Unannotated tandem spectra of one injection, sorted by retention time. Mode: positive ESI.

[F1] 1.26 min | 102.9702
strong (>30%): 102.9710 99.0257 88.0247 84.9596
medium (5-30%): 85.0119

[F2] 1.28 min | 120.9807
strong (>30%): 120.9814 102.9707 84.9599
medium (5-30%): 85.9617
weak (<5%): 103.9732

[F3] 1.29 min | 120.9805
strong (>30%): 120.9812 102.9715 84.9592
medium (5-30%): 97.0300 88.0245
weak (<5%): 100.0295 85.0029

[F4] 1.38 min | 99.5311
strong (>30%): 97.0299 91.0267 88.0241 79.0185
medium (5-30%): 90.9068

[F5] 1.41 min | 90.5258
strong (>30%): 88.0223

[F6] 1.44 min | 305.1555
strong (>30%): 305.1596
medium (5-30%): 303.1661 293.1664 288.9272 287.9581 285.0698 282.0972 281.8698 269.9180 267.9041 260.1241 250.9079 241.0246 240.9311 204.9035 194.9114 193.0549 193.0302
weak (<5%): 301.0587

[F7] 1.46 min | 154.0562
strong (>30%): 154.0563
medium (5-30%): 134.9855 125.0004 118.9461 115.9659 97.9573

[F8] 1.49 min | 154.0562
strong (>30%): 154.0568
medium (5-30%): 143.0046 132.0472 131.9779 129.9799 125.0535 125.0011 106.9937
weak (<5%): 127.9777 104.0258

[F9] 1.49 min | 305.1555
strong (>30%): 305.1583
medium (5-30%): 287.9981 283.9191 258.9249 258.0086 257.0340 214.1729 213.8765
weak (<5%): 303.1926 284.8960 283.9469 269.9218 250.9176 230.0381 194.9054

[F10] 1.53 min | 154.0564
strong (>30%): 154.0569
medium (5-30%): 144.0255 142.9824 136.1055 134.9864 133.0238 123.0333 106.9611 89.0603

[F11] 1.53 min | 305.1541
strong (>30%): 305.1565
medium (5-30%): 303.2302 303.1422 297.9913 285.2700 281.1019 276.9318 263.8202 261.1142 260.9297 251.9082 240.9362 230.9279 211.0574 211.0381 207.0522 189.0444
weak (<5%): 277.0601

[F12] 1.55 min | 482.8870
strong (>30%): 464.8705 428.8517 411.8474 410.8602 368.8823 352.8725 350.8755 314.8562 294.1587
medium (5-30%): 466.8716 465.8733 465.1347 462.8514 447.8614 435.7976 435.4457 434.9891 432.8175 430.8483 426.9127 412.8350 408.8102 398.8394 392.8190 391.8017 390.8695 388.9095 369.8513 359.9425 349.8694 339.8512 332.8685 323.9901 274.8933 262.9182 246.9049

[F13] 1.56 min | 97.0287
strong (>30%): 79.0107

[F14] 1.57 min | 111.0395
strong (>30%): 97.0301 88.0220
medium (5-30%): 102.0354 100.0312 92.9422 91.0254 79.0193

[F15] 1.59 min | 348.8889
strong (>30%): 346.1502 336.8977 329.0714 328.8926 321.9062 321.0088 314.1531 303.1857 287.0533 282.8642 278.9231 275.0508 273.9026 258.9078 254.9124 252.9683 237.0640 234.8726 215.0171 197.0089
medium (5-30%): 345.9401 339.3827 332.8772 330.8644 296.8600 261.8730

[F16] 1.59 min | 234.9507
strong (>30%): 234.9523
medium (5-30%): 230.9311 219.0556 216.9308 215.2005 207.0507 207.0307 205.0145 198.9317 191.0585 191.0197 181.0403 175.0595 173.0452
weak (<5%): 231.9232 222.9161 202.9524 193.9363 189.0638 189.0385

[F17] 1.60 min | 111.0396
strong (>30%): 99.0153 97.0278 88.0225 87.0047
medium (5-30%): 109.0327 79.0174

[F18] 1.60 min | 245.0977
strong (>30%): 245.1001
medium (5-30%): 216.9696 201.0549 200.9964 190.9981 186.9563 152.9506 98.9864 86.0931

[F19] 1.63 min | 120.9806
strong (>30%): 120.9805 102.9700 84.9605
weak (<5%): 85.9614

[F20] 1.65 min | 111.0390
strong (>30%): 100.0329 99.0144 97.0272 91.0265 88.0233
medium (5-30%): 82.0216

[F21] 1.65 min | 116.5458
strong (>30%): 115.0051 114.0389 114.0291 105.0376 84.9516

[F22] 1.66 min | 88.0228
strong (>30%): 88.0261

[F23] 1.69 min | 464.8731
strong (>30%): 464.8701 447.8624 446.8680 429.8511 428.8571 392.8293 386.9040 374.9519 374.8169 368.8882 356.8093 349.4107 332.8661 314.8528
medium (5-30%): 458.8176 448.8801 447.7614 447.2248 446.8228 434.8513 430.8466 418.1510 415.0013 412.8368 399.3764 393.8293 335.3152 330.0327 329.8874 326.8486 324.8466 308.8997 303.8653 301.9085 252.0873 138.0589

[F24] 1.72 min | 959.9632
strong (>30%): 959.9537
medium (5-30%): 957.9849 929.0571 895.6592 885.7806 871.5666 866.7740 866.6272 861.0776 845.6501 822.7688 789.9844 784.6638 751.9418 722.7303 713.9659 698.0545 665.3738 612.7694 377.9207 335.9202
weak (<5%): 904.6178 805.9659

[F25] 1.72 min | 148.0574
strong (>30%): 139.0513 126.0426 102.9699
medium (5-30%): 148.0569 129.0531 129.0188 87.9533 84.9617
weak (<5%): 118.0020

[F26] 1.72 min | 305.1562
strong (>30%): 305.1572
medium (5-30%): 303.1706 303.1415 290.2432 288.8891 288.1148 286.9350 281.9085 258.9039 243.0495 230.9443 211.0684 195.8724 183.0323
weak (<5%): 297.8901 293.1028 289.0897 268.9068 248.9461 177.9302

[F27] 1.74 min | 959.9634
strong (>30%): 959.9691
medium (5-30%): 957.9857 941.0043 924.0203 893.6481 871.0811 866.6201 832.1285 812.7194 808.6813 801.1872 713.9853 678.9929 610.7401 321.9340 247.9280 236.9622
weak (<5%): 884.6552 713.9481 692.9653 470.8972 204.9426

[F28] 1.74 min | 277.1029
strong (>30%): 277.1037 248.9400 234.9493
medium (5-30%): 269.9165 269.0581 268.9475 266.9496 266.9109 260.9604 259.1287 258.9644 257.9684 253.9563 253.0283 252.9651 251.0844 250.9368 249.9230 249.8957 238.9078 230.9273 225.0906 221.9232 216.9447 214.9145 212.9183 207.0546 198.9567 198.9293 194.9085 157.0821 147.0788
weak (<5%): 259.9659 253.0491 235.0324 202.8565

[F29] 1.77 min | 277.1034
strong (>30%): 277.1030
medium (5-30%): 269.9198 266.9548 259.9380 259.0699 258.2515 257.9642 257.9448 257.2454 252.9688 252.9252 251.9436 251.0784 249.9333 248.9434 248.9041 234.9482 230.9324 219.0548 218.9387 216.9385 212.9185 183.0179 181.0330 179.0680 171.0331 152.9512
weak (<5%): 270.9551 250.9423 243.8227 235.9455 235.8313 197.0810 194.9071 193.2430

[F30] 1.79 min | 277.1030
strong (>30%): 277.1064
medium (5-30%): 273.8807 269.9179 267.9525 266.9543 265.9259 260.9018 259.0934 258.9636 257.9642 254.9670 254.9357 251.0773 249.9376 248.9409 242.9041 234.9518 233.0642 230.9245 224.9540 221.9202 215.9068 212.9193 209.0720 206.8788 200.9196 190.9371 150.0917 123.0112
weak (<5%): 275.1044 259.9572 252.9600 251.9073 235.9503 230.9717 214.9198

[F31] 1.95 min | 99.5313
strong (>30%): 88.0225 79.0173
medium (5-30%): 97.0071 96.0090

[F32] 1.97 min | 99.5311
strong (>30%): 99.5294 97.5263 97.0267 90.5249 88.0248 79.0187
medium (5-30%): 80.5175 79.6171

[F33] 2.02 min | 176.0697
strong (>30%): 176.0698
medium (5-30%): 158.0044 154.0551 125.0006
weak (<5%): 167.0639 158.9706 157.9578 157.0818 156.9710 156.9599 155.0598 153.0516 152.9987 149.0140 145.0518 144.0987 144.0502 141.0409 138.9629 132.0444 106.9936

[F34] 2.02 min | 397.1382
strong (>30%): 351.1322
medium (5-30%): 352.1367 307.1079 281.0950 263.0756 219.0549

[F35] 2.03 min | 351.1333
strong (>30%): 351.1332 263.0774
medium (5-30%): 349.2537 349.1786 338.8869 338.8215 318.9356 316.9032 315.3570 312.8519 310.0608 309.1803 307.8592 307.1089 306.8562 300.9130 299.8039 298.6931 296.8599 286.9696 279.8551 269.9179 269.0989 261.1045 258.0838 253.9254 237.0653 222.9843 219.0470 218.8906 213.1312 187.1246 187.0663 127.0453
weak (<5%): 101.0572

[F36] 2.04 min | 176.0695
strong (>30%): 176.0699
medium (5-30%): 167.0385 154.0557 141.9624 140.9692 133.9786
weak (<5%): 172.0955 162.0574 159.0100 158.9724 156.9762 153.0545 149.0076 144.1024 138.9513 132.0443 123.0340 119.0349 106.9995

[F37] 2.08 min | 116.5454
strong (>30%): 95.5232

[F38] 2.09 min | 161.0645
strong (>30%): 161.0648
medium (5-30%): 143.9967 139.0510
weak (<5%): 148.0562 145.0143 143.0876 141.0611 130.0464 126.0436 125.9886 120.9898 117.0359 113.0354 102.9677 100.9913 84.9609

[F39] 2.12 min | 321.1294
strong (>30%): 321.1299
weak (<5%): 307.9007 306.9034 304.1605 301.1942 301.0340 299.9076 297.9030 296.9146 283.8958 277.0972 269.9186 262.1776 256.9028 254.9548 252.8761 251.0727 242.9986 238.8994 233.0745 232.9376 230.9277 189.0385 188.0309 158.1158 157.0775 136.0758 92.0584

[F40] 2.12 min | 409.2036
strong (>30%): 409.2044
medium (5-30%): 390.8856 371.8695 368.8745 359.8829 350.8770 339.2184 338.9069 337.9113 332.8658 320.8870 242.9408
weak (<5%): 407.1980 406.8947 377.2532 366.8619 360.9171 356.8222 355.9111 354.8783 354.2706 323.1326 313.3430 297.8360 272.0179 262.0896 235.9496 224.2627 171.0592

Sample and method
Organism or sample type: Homo sapiens
Acquired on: maXis
Study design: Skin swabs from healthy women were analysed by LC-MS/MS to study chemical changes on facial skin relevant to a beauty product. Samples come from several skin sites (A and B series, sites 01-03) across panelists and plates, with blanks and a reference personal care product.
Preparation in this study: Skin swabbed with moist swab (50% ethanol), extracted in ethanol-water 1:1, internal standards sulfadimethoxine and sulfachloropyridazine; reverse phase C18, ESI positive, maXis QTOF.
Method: C18 reverse phase, ESI positive, maXis
Extract: ethanol-water 1:1
Material: facial skin swab
Clinical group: healthy
Title: Shiseido skin samples
Accession: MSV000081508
